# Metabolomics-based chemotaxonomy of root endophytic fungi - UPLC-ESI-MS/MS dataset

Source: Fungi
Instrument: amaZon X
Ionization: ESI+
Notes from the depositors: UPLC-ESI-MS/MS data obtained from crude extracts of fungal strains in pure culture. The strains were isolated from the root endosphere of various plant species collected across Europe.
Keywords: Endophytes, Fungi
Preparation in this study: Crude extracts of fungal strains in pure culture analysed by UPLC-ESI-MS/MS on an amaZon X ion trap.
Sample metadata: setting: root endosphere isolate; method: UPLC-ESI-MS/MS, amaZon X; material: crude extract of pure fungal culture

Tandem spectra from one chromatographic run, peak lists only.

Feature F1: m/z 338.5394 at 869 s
109.1113 (8)
121.1224 (3)
125.1292 (8)
135.1534 (12)
149.1177 (13)
156.2046 (3)
163.1286 (9)
177.0824 (11)
205.0831 (6)
207.0415 (5)
219.1665 (9)
221.2487 (4)
223.2297 (5)
226.2035 (9)
233.2272 (5)
240.2044 (3)
254.2086 (5)
282.2086 (9)
303.2992 (100)
304.2671 (11)
321.2716 (69)
322.2680 (18)

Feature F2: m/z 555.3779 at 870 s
198.8968 (11)
214.9906 (8)
221.0218 (10)
257.2404 (7)
273.0173 (100)
274.1044 (10)
283.3306 (7)
299.2293 (21)
305.0217 (14)
316.9915 (13)
405.2956 (13)
451.3031 (7)
467.2315 (7)
495.1811 (12)
504.2719 (11)
509.2505 (10)
511.1718 (55)
511.5656 (7)
512.3043 (16)
519.3829 (15)
538.4487 (14)
539.3229 (7)

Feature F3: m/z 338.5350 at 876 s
111.1177 (6)
121.1407 (6)
135.1016 (13)
137.1352 (9)
139.0432 (5)
149.1035 (8)
153.0999 (5)
163.1035 (6)
177.1215 (7)
191.1230 (6)
205.1548 (11)
212.1812 (5)
219.2444 (9)
226.1883 (6)
240.2086 (9)
251.1412 (4)
254.2360 (8)
268.2970 (8)
303.3003 (92)
304.2570 (26)
321.2855 (100)
322.2613 (27)

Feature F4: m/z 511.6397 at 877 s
207.9904 (7)
232.8038 (6)
253.1157 (6)
256.9946 (12)
283.3218 (22)
327.2139 (15)
379.1514 (19)
384.1781 (11)
405.2633 (6)
407.2097 (6)
413.2468 (10)
423.2303 (7)
437.2639 (7)
448.9595 (7)
459.1468 (6)
465.3710 (100)
466.3432 (49)
467.1944 (51)
476.0298 (6)
493.2565 (9)
494.2860 (13)
495.3012 (17)

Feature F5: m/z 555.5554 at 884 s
260.9854 (19)
271.2612 (16)
313.2636 (33)
329.0847 (24)
339.3344 (18)
344.9702 (19)
361.0668 (26)
372.1818 (19)
379.2330 (22)
390.1164 (20)
405.1953 (21)
464.9337 (20)
467.3553 (38)
468.2395 (21)
493.2043 (18)
511.1878 (100)
512.1712 (93)
518.3030 (16)
535.4841 (19)
536.2894 (31)
537.2333 (26)
553.1425 (23)

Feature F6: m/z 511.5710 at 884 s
199.0551 (18)
217.0343 (26)
256.1539 (20)
283.0524 (36)
283.3156 (26)
311.2510 (19)
327.1768 (52)
345.1413 (22)
379.2152 (23)
405.1697 (40)
407.3971 (17)
423.1461 (40)
449.2614 (26)
455.2084 (18)
467.1979 (100)
468.3108 (24)
477.4649 (27)
491.4650 (26)
493.1086 (35)
494.1794 (21)
495.2313 (55)
509.2542 (33)

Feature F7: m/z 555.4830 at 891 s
229.1777 (19)
298.3198 (32)
319.2407 (20)
327.1668 (22)
334.7719 (21)
361.0229 (19)
379.1780 (15)
402.2093 (25)
405.1756 (34)
423.2003 (15)
441.1782 (16)
449.1437 (48)
467.2625 (33)
494.1747 (15)
496.4280 (24)
498.3677 (16)
511.1677 (100)
512.3348 (31)
535.4861 (33)
537.1908 (33)
553.2552 (29)
553.5707 (15)

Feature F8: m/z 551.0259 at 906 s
296.2240 (4)
298.3184 (70)
299.3418 (14)
343.0698 (4)
393.1453 (4)
445.2292 (3)
467.1823 (6)
493.2304 (4)
505.2932 (3)
532.3256 (3)
533.2335 (100)
534.2183 (20)
535.3293 (11)

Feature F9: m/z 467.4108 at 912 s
226.9934 (30)
232.9871 (25)
239.1042 (100)
283.0591 (30)
316.6922 (22)
317.0538 (30)
339.0603 (28)
355.0994 (22)
370.8031 (21)
377.7102 (21)
379.1645 (21)
397.1472 (35)
405.2838 (45)
408.9318 (19)
421.2500 (33)
422.2726 (29)
423.1364 (96)
433.1470 (21)
447.2892 (18)
450.5030 (22)
451.0471 (25)
451.4163 (25)

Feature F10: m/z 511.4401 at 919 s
177.0220 (14)
233.1469 (17)
283.2819 (19)
315.3030 (16)
317.1776 (19)
327.1687 (19)
361.1117 (31)
379.2116 (14)
381.1468 (15)
397.1885 (14)
407.4912 (14)
423.2526 (29)
449.1555 (30)
450.2438 (16)
465.2881 (27)
467.1982 (100)
467.3817 (13)
470.9908 (30)
489.3122 (14)
493.4583 (26)
495.1153 (16)
509.2483 (16)

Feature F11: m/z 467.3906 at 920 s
156.9280 (41)
198.8719 (29)
218.8352 (28)
239.1123 (53)
283.0961 (33)
335.2087 (29)
337.1183 (43)
341.2585 (29)
347.3344 (29)
381.1467 (31)
392.3571 (81)
393.2827 (44)
421.1831 (98)
421.3880 (32)
423.1434 (100)
423.3277 (68)
427.1617 (45)
446.2140 (73)
447.4333 (88)
449.2362 (32)
451.3862 (77)
456.2454 (39)

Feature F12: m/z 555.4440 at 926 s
191.0531 (9)
228.9868 (15)
261.0531 (10)
262.0218 (9)
264.1156 (16)
272.9933 (7)
331.0770 (10)
360.9906 (11)
370.9443 (9)
375.0844 (9)
387.3030 (12)
405.2233 (29)
423.2340 (50)
458.2405 (12)
467.2658 (16)
477.3030 (14)
493.1533 (13)
509.4767 (7)
511.1874 (100)
512.2634 (28)
537.2599 (16)
540.4948 (8)

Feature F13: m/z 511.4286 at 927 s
245.1154 (17)
255.1375 (13)
258.9907 (16)
305.1464 (12)
312.3342 (10)
327.2561 (16)
353.1780 (9)
361.0864 (11)
383.2364 (19)
406.1804 (10)
409.1472 (10)
418.2452 (10)
449.2252 (25)
451.4301 (13)
455.1807 (11)
467.1559 (100)
468.1242 (41)
469.1380 (17)
493.1687 (12)
493.4146 (14)
494.0791 (19)
495.3031 (30)

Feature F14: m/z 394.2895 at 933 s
134.0990 (59)
135.1173 (5)
199.0764 (10)
211.1102 (13)
212.1363 (4)
215.1471 (5)
249.1290 (4)
251.1165 (11)
252.1535 (7)
253.0864 (4)
267.1116 (25)
268.1157 (100)
269.1245 (46)
270.1930 (4)
283.0901 (6)
308.1667 (6)
309.1646 (5)
322.1968 (18)
323.2495 (20)
324.1701 (6)
335.2628 (23)
336.1856 (5)

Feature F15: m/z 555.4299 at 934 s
176.9961 (17)
260.8967 (19)
287.0215 (20)
297.0752 (16)
298.1468 (40)
327.0529 (16)
327.2438 (24)
371.1057 (23)
405.1973 (27)
409.4907 (19)
423.2507 (27)
445.2093 (20)
469.2962 (22)
493.3633 (37)
494.3751 (51)
509.2555 (16)
511.1703 (100)
512.0889 (29)
512.4701 (18)
513.1468 (18)
517.3683 (17)
539.3271 (22)

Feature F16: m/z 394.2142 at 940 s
134.1149 (45)
135.1233 (5)
185.1412 (4)
199.0880 (11)
211.0840 (7)
225.1007 (5)
241.1411 (6)
251.1619 (10)
265.1466 (7)
267.0880 (26)
268.1380 (100)
269.1683 (36)
270.1638 (7)
282.1614 (4)
283.1879 (5)
291.2003 (5)
309.1929 (8)
322.1929 (15)
323.2635 (21)
335.2306 (18)
336.1684 (6)
375.3417 (7)

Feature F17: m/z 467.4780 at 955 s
190.1470 (19)
198.9569 (22)
238.1307 (21)
239.1018 (62)
273.0322 (21)
283.0423 (46)
283.2316 (31)
299.1952 (19)
300.7405 (24)
335.1718 (22)
339.1139 (28)
353.2405 (23)
361.0757 (27)
366.8656 (23)
384.2485 (21)
405.2638 (35)
407.1266 (20)
422.3029 (20)
423.1920 (100)
448.2229 (20)
449.3354 (30)
451.2567 (64)

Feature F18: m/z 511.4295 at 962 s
185.0219 (12)
282.8622 (10)
283.2889 (21)
327.1494 (50)
356.0529 (14)
361.1978 (14)
379.1913 (16)
385.3031 (11)
411.3655 (15)
423.2306 (15)
424.9953 (11)
429.1783 (11)
455.2719 (10)
460.3969 (17)
465.3566 (16)
466.1295 (14)
467.1592 (100)
468.2284 (23)
492.0234 (14)
493.3325 (40)
493.4499 (16)
495.3054 (19)

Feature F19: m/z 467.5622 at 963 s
143.1155 (27)
197.9446 (26)
239.1749 (79)
283.0447 (22)
285.2405 (25)
311.1476 (26)
329.3655 (28)
355.1201 (39)
361.1711 (27)
376.2441 (42)
379.1622 (42)
381.1107 (29)
399.2095 (23)
405.0994 (48)
419.1682 (35)
421.3260 (52)
423.2083 (100)
448.1954 (23)
449.3074 (23)
449.9428 (26)
451.3906 (61)
465.0627 (50)

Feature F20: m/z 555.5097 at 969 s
226.0218 (18)
327.1953 (25)
340.0842 (22)
346.2406 (16)
371.2869 (45)
373.3040 (19)
389.1673 (15)
405.1111 (30)
405.2923 (29)
424.1443 (19)
449.2545 (73)
467.2311 (16)
483.5668 (31)
493.1363 (41)
494.1635 (48)
508.3073 (21)
511.1894 (100)
512.1205 (32)
512.3945 (17)
519.3604 (63)
519.5083 (25)
521.4167 (15)

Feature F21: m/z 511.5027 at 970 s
159.1465 (13)
228.1781 (13)
256.3033 (22)
273.1391 (15)
283.1144 (42)
284.2786 (41)
317.1229 (14)
327.1796 (42)
361.0438 (18)
377.1848 (15)
379.0795 (19)
394.9645 (12)
405.1356 (22)
406.2479 (20)
449.0857 (26)
464.3040 (17)
467.2001 (100)
468.1860 (31)
469.4225 (13)
483.2690 (15)
508.3346 (23)
509.1405 (17)

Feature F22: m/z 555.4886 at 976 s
161.0529 (4)
237.1502 (12)
317.0490 (5)
371.1691 (8)
383.0585 (6)
392.1468 (5)
423.0974 (8)
423.4948 (7)
458.2724 (5)
461.3303 (22)
461.5414 (4)
462.4917 (5)
485.3552 (10)
497.3968 (6)
511.2436 (45)
512.1695 (8)
519.3855 (100)
520.1204 (9)
520.3765 (35)
521.2134 (9)
535.3076 (5)
553.5767 (9)

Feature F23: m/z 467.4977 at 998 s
195.0843 (24)
239.0217 (62)
265.1155 (12)
283.2153 (56)
304.9905 (15)
328.1169 (20)
329.1468 (16)
335.0772 (25)
339.2664 (22)
340.1257 (17)
355.1149 (14)
361.0364 (15)
364.1477 (16)
379.1754 (25)
397.1170 (12)
421.2722 (25)
422.2922 (24)
423.2429 (100)
424.2459 (28)
434.5218 (16)
449.2093 (14)
451.2610 (41)

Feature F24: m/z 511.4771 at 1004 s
241.0531 (12)
256.2450 (17)
256.9746 (12)
283.1962 (23)
300.9755 (11)
317.2117 (11)
327.1946 (43)
335.1616 (13)
339.3968 (11)
405.1349 (19)
423.1223 (27)
424.2023 (14)
431.1178 (15)
441.1780 (11)
449.1947 (10)
464.2869 (10)
465.3525 (15)
467.1718 (100)
468.0605 (10)
492.3871 (23)
493.2127 (12)
495.3489 (13)

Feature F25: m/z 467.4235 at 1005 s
173.1675 (23)
228.0219 (23)
239.1379 (61)
247.1782 (37)
271.1790 (28)
273.0869 (26)
283.1309 (42)
326.2718 (22)
327.1780 (30)
337.7719 (34)
339.0975 (35)
355.0306 (31)
359.0245 (21)
379.0962 (28)
405.2371 (48)
406.1363 (30)
423.1872 (100)
424.2284 (38)
447.0851 (22)
449.2879 (43)
451.3846 (67)
458.2407 (27)

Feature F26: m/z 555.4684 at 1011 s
258.9595 (8)
272.9595 (7)
371.0220 (6)
372.0533 (7)
380.3245 (19)
403.1781 (7)
405.1902 (17)
423.1593 (25)
428.4862 (8)
449.1313 (14)
467.1706 (15)
469.1556 (6)
479.9593 (10)
483.4283 (8)
493.1617 (26)
511.2193 (100)
512.2078 (11)
513.3968 (13)
514.0842 (10)
537.2010 (19)
538.1887 (7)
553.2117 (8)

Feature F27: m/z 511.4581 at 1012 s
256.1887 (29)
283.1236 (46)
284.1187 (14)
326.9567 (9)
327.2178 (10)
343.0193 (13)
361.1299 (36)
411.1472 (12)
423.2504 (11)
424.0532 (13)
437.1279 (12)
449.2272 (28)
450.0724 (15)
465.2998 (11)
467.1943 (100)
468.1873 (12)
476.7118 (25)
479.5859 (9)
493.0943 (13)
494.4202 (24)
507.2230 (13)
509.1236 (21)

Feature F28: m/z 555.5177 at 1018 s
259.0220 (11)
261.1850 (18)
303.0843 (16)
327.1384 (13)
361.1415 (12)
372.0595 (23)
405.1341 (15)
423.0844 (32)
424.2653 (12)
449.1103 (14)
467.1046 (57)
493.3098 (10)
493.5583 (11)
509.0524 (12)
511.1780 (100)
511.4773 (13)
512.3049 (27)
513.2374 (18)
523.3654 (14)
536.5220 (11)
538.7425 (14)
546.3968 (20)

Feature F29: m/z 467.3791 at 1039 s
170.0204 (40)
185.0853 (46)
198.9229 (100)
200.9283 (59)
228.9594 (37)
239.1364 (73)
295.1782 (48)
337.0848 (48)
339.1449 (59)
355.0817 (69)
409.3329 (58)
413.4597 (42)
420.7851 (43)
423.2040 (85)
424.0847 (44)
430.2409 (45)
437.3656 (35)
447.3740 (76)
449.1730 (52)
450.1982 (49)
451.1928 (99)
465.1774 (35)

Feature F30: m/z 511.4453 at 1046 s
256.2433 (20)
282.9397 (10)
283.1600 (14)
284.1566 (14)
288.8660 (11)
301.0554 (11)
317.0515 (10)
327.0715 (14)
371.0847 (9)
405.1705 (11)
411.0569 (9)
423.2260 (21)
434.2721 (10)
449.1300 (29)
465.2093 (10)
467.2480 (100)
480.0844 (9)
491.1883 (9)
493.2426 (30)
494.9292 (10)
495.3295 (23)
509.2606 (9)

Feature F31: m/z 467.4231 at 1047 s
185.0131 (22)
200.9480 (24)
216.8972 (28)
238.9594 (37)
242.8370 (39)
257.0226 (25)
261.0844 (20)
283.0544 (54)
295.0064 (22)
311.0320 (91)
317.2045 (44)
318.1156 (33)
337.9937 (20)
355.0865 (100)
390.8032 (24)
423.1328 (96)
424.2040 (56)
448.4185 (25)
449.1314 (38)
451.3230 (32)
457.1469 (27)
463.2667 (25)

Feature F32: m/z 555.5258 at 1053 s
176.9593 (18)
216.9907 (17)
298.3658 (18)
301.1155 (19)
345.1865 (28)
363.1793 (20)
371.2934 (26)
406.1781 (33)
423.1808 (47)
449.1596 (27)
464.6783 (24)
467.1997 (71)
476.3348 (16)
481.2729 (19)
511.1973 (100)
512.1794 (38)
513.2790 (22)
521.7145 (25)
537.3347 (36)
539.1725 (31)
553.1622 (18)
553.3123 (16)

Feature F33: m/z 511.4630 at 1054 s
214.9982 (9)
256.2509 (27)
283.1484 (17)
303.9920 (10)
311.2547 (12)
317.1331 (11)
327.1442 (33)
361.1081 (9)
379.0802 (15)
385.1472 (13)
423.1800 (11)
449.1451 (9)
450.4279 (10)
465.3304 (17)
467.1928 (100)
468.1644 (19)
469.2444 (11)
476.1355 (18)
492.4881 (14)
493.3262 (14)
494.7602 (9)
495.4606 (9)

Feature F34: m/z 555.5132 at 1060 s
301.1467 (8)
327.0275 (9)
362.2095 (14)
371.1033 (41)
405.1863 (31)
423.1811 (32)
424.9283 (15)
449.1479 (17)
467.2180 (9)
470.2099 (15)
487.4004 (8)
488.1157 (9)
493.1739 (34)
495.3151 (10)
497.1156 (9)
509.3493 (12)
511.2399 (100)
512.1324 (24)
537.1760 (9)
538.5198 (13)
539.1672 (23)
553.1784 (14)

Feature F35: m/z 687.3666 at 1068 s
268.9719 (13)
355.0523 (32)
356.0151 (18)
392.7965 (16)
405.2292 (10)
419.0845 (11)
429.0283 (76)
430.0159 (100)
431.0641 (72)
431.9762 (15)
515.4161 (15)
517.3967 (11)
555.3002 (14)
581.3077 (11)
599.2092 (18)
600.2751 (64)
625.3612 (13)
626.2860 (16)
627.3870 (12)
643.2037 (45)
665.3657 (14)
685.3818 (29)

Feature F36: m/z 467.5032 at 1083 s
300.2087 (59)
316.1119 (52)
328.1915 (39)
334.2836 (37)
335.1074 (58)
337.1361 (100)
337.6644 (97)
339.1601 (86)
377.1606 (61)
378.2094 (33)
394.4287 (53)
418.7198 (41)
419.7517 (72)
420.2364 (53)
423.2167 (89)
424.2093 (36)
426.7148 (37)
427.7732 (37)
446.3195 (35)
447.1884 (42)
448.4186 (57)
449.2172 (44)

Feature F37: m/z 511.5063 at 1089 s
209.0219 (12)
362.0677 (16)
379.1337 (12)
380.6501 (16)
396.0533 (12)
419.2396 (17)
420.2974 (19)
422.2618 (12)
450.2530 (13)
451.3112 (19)
465.9142 (15)
467.2093 (100)
468.1461 (42)
471.1466 (12)
477.3355 (12)
481.0222 (15)
492.5558 (12)
494.1844 (24)
500.8970 (15)
501.7150 (17)
508.2117 (13)
509.2931 (15)

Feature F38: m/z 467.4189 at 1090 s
265.2399 (24)
283.0191 (22)
318.0530 (22)
319.2091 (32)
327.1055 (24)
335.0737 (47)
337.2184 (24)
355.1192 (39)
366.1992 (44)
366.9286 (21)
368.8611 (32)
385.0064 (41)
391.2858 (30)
405.1678 (34)
416.1125 (21)
423.1800 (100)
435.3342 (23)
444.9516 (22)
449.2567 (31)
457.9134 (36)
461.0078 (23)
465.2423 (35)

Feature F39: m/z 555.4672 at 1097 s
266.9915 (22)
361.2596 (15)
371.1018 (10)
423.1762 (10)
449.1667 (24)
455.1029 (16)
457.2390 (16)
467.2278 (27)
474.4519 (17)
493.1391 (19)
494.3767 (10)
507.3654 (10)
509.2996 (10)
511.1788 (100)
512.1871 (24)
520.0850 (16)
529.2092 (12)
537.0861 (17)
537.2983 (22)
539.6162 (22)
550.8060 (11)
553.3184 (11)

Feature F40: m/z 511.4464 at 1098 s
353.1782 (19)
361.0578 (14)
377.2105 (12)
379.1587 (15)
405.1392 (38)
422.2044 (13)
423.2065 (11)
424.0578 (12)
444.7717 (14)
449.3439 (37)
451.2096 (16)
455.1245 (17)
467.1848 (100)
468.2649 (32)
469.1490 (14)
475.2736 (19)
482.4280 (15)
488.5877 (22)
491.1578 (14)
493.2017 (32)
494.2190 (19)
507.5432 (14)

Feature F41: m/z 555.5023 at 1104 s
211.9281 (11)
260.8965 (14)
322.3030 (21)
405.1504 (21)
411.3345 (13)
423.3031 (13)
424.2187 (20)
439.3971 (16)
449.0598 (12)
458.2046 (11)
467.1966 (11)
493.3010 (50)
509.2407 (11)
511.2509 (100)
512.0529 (17)
517.3974 (13)
531.7876 (10)
533.5011 (18)
534.9814 (14)
537.3057 (17)
538.3562 (14)
541.0721 (13)

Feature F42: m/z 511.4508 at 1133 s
361.0794 (41)
379.1317 (22)
405.2239 (35)
429.9458 (28)
431.9315 (20)
435.2572 (23)
437.1157 (22)
438.1812 (22)
449.2118 (22)
451.9924 (19)
459.8045 (36)
465.1982 (24)
467.2019 (100)
487.2943 (40)
490.1109 (23)
492.0909 (40)
492.8483 (55)
493.2489 (65)
495.1801 (25)
498.0530 (20)
504.2709 (29)
506.4220 (72)

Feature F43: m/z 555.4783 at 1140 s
301.2102 (25)
344.0220 (24)
355.9593 (27)
362.7805 (30)
405.2863 (50)
467.1715 (56)
472.6527 (27)
491.2587 (38)
492.8345 (39)
493.2548 (36)
494.1430 (28)
496.1742 (25)
509.6906 (22)
511.1028 (100)
511.3016 (29)
512.2511 (63)
513.6663 (22)
517.7412 (25)
522.2092 (22)
531.9446 (42)
535.3202 (27)
541.4471 (36)

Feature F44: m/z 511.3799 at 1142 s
335.1001 (19)
361.2229 (42)
405.1714 (24)
412.4907 (27)
423.1998 (79)
449.1931 (20)
452.1504 (37)
453.1447 (45)
465.9759 (25)
467.2288 (100)
468.2058 (29)
469.8657 (33)
470.9914 (26)
484.1783 (53)
486.0927 (31)
487.4350 (31)
489.5007 (21)
491.0972 (33)
492.2857 (24)
493.9838 (32)
506.4218 (26)
509.0633 (37)

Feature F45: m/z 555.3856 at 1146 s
243.1503 (29)
261.0224 (34)
311.1157 (30)
336.0534 (32)
388.6511 (33)
438.3342 (39)
444.4593 (30)
480.7718 (46)
490.8214 (28)
502.0530 (26)
508.8107 (44)
511.2411 (100)
512.2720 (29)
514.5635 (65)
517.9916 (38)
520.7721 (30)
529.8970 (33)
535.3347 (28)
537.1471 (27)
537.4666 (28)
538.3821 (26)
546.8344 (45)

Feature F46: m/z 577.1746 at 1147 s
196.0219 (19)
206.9926 (27)
215.1371 (67)
218.8089 (21)
239.0054 (48)
283.0905 (27)
295.0790 (29)
327.2080 (65)
339.1151 (22)
355.0645 (21)
371.1570 (33)
468.4614 (35)
471.2274 (24)
484.8983 (23)
485.9279 (18)
489.3004 (100)
519.4929 (21)
521.2780 (38)
530.6782 (23)
533.2137 (35)
534.3969 (42)
545.7721 (65)

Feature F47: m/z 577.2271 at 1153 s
177.0329 (59)
189.1297 (45)
215.0504 (43)
215.2681 (29)
221.0593 (40)
233.0407 (25)
239.0505 (23)
283.1485 (36)
295.1685 (44)
320.8721 (25)
356.0179 (28)
408.7728 (31)
427.0869 (30)
445.2746 (30)
470.5234 (23)
489.2121 (50)
506.9281 (50)
514.3970 (22)
533.1075 (100)
533.2964 (25)
533.5900 (26)
571.3344 (40)

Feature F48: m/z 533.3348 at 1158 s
177.0551 (48)
188.9175 (32)
207.0431 (26)
215.0997 (36)
221.0583 (18)
239.1060 (23)
252.0759 (18)
252.8973 (18)
283.0572 (52)
295.0608 (41)
303.0802 (24)
339.0779 (100)
347.0764 (20)
363.1479 (20)
401.1497 (37)
445.2920 (76)
484.3999 (31)
489.2130 (72)
490.1937 (26)
500.9916 (17)
515.1801 (29)
520.7739 (17)

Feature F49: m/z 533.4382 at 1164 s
177.0468 (77)
189.0428 (81)
215.0068 (41)
221.0503 (34)
239.1154 (44)
251.0297 (23)
259.0872 (27)
294.9688 (46)
295.1544 (33)
320.8663 (30)
383.1689 (62)
401.1599 (23)
427.1296 (45)
445.2428 (65)
489.1878 (100)
490.2127 (33)
503.1854 (22)
511.1488 (21)
512.2542 (22)
512.6201 (21)
515.2202 (44)
519.7798 (22)
